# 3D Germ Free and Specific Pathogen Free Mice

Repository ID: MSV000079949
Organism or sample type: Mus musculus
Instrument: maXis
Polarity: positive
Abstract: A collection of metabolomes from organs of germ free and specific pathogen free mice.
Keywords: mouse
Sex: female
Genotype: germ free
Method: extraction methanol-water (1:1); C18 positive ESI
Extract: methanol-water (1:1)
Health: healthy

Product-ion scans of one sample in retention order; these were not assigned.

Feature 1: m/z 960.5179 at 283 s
111.051 15
141.040 15
247.168 18
321.088 21
399.326 14
421.335 41
439.357 44
457.364 100
458.367 42
475.377 22
535.790 16
579.386 16
597.374 19
615.386 21
616.394 17
621.427 20
651.411 35
813.453 16

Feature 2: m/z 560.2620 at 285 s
119.062 13
127.050 15
130.090 13
218.148 12
237.140 15
245.141 14
251.153 13
253.132 15
265.147 13
340.144 14
354.154 12
397.105 14
397.264 13
432.249 13
487.248 13
541.734 16
558.233 19
560.260 100

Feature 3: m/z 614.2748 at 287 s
102.068 15
139.083 15
159.125 13
183.162 13
211.135 13
220.110 14
337.254 24
354.281 14
462.265 100
462.847 13
463.271 23
480.329 14
495.335 15
500.302 14
517.802 15
554.245 69
555.255 26
571.220 17

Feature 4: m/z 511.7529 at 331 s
147.119 23
163.149 24
207.045 26
217.194 26
261.025 22
262.050 26
271.062 26
279.039 33
280.063 50
335.022 27
395.059 20
481.088 100
482.086 25
491.237 34
491.741 28
500.245 85
500.744 51
501.752 20

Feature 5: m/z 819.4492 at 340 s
119.093 5
129.104 5
136.077 5
203.176 4
225.111 4
232.131 5
299.132 4
299.159 5
312.792 5
356.091 5
360.908 4
361.069 7
523.968 5
578.954 4
587.282 5
625.324 4
666.641 5
819.448 100

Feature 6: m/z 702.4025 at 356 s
86.104 10
110.079 11
115.959 9
116.073 13
164.921 9
176.112 11
201.130 10
229.154 11
333.179 100
333.232 12
334.187 25
335.226 9
361.179 12
393.137 10
407.101 10
428.245 11
474.251 20
481.003 11

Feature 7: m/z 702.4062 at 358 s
83.063 9
143.087 11
149.027 9
215.143 10
243.156 9
251.058 10
275.814 9
297.165 10
333.181 100
334.184 18
335.231 10
352.812 10
391.995 10
402.230 10
446.265 13
474.260 18
475.260 13
587.340 18

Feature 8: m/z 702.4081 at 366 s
86.101 14
116.085 24
130.070 17
142.954 23
183.148 14
184.078 14
184.113 14
213.087 14
247.131 15
269.085 20
300.960 17
326.862 14
333.180 100
334.182 26
381.046 14
419.069 15
474.265 22
587.341 31

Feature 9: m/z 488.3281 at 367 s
104.118 29
133.068 21
136.934 23
155.981 22
156.041 26
228.896 21
236.137 20
268.279 20
269.081 20
275.213 27
287.199 22
299.276 26
317.166 22
339.122 29
365.120 24
445.273 25
460.169 22
488.330 100

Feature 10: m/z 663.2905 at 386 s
98.986 10
130.978 11
133.086 11
155.014 19
180.081 11
189.100 11
197.081 16
229.054 11
243.131 11
247.068 12
287.165 11
291.007 12
337.104 14
337.273 100
338.279 39
365.043 16
408.169 14
422.174 11

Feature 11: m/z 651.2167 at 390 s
142.026 4
146.989 4
161.819 3
163.154 3
240.242 4
267.199 3
288.943 3
295.167 3
307.227 4
337.104 100
337.159 6
337.196 4
338.107 23
339.111 7
381.133 10
393.251 3
523.785 4
532.304 3

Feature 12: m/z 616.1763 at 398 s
152.012 9
161.029 10
182.074 9
197.063 9
209.095 10
262.902 8
339.188 9
347.191 11
351.265 10
356.151 10
357.180 13
434.977 10
443.354 9
555.164 10
556.880 10
557.165 21
558.165 9
616.174 100
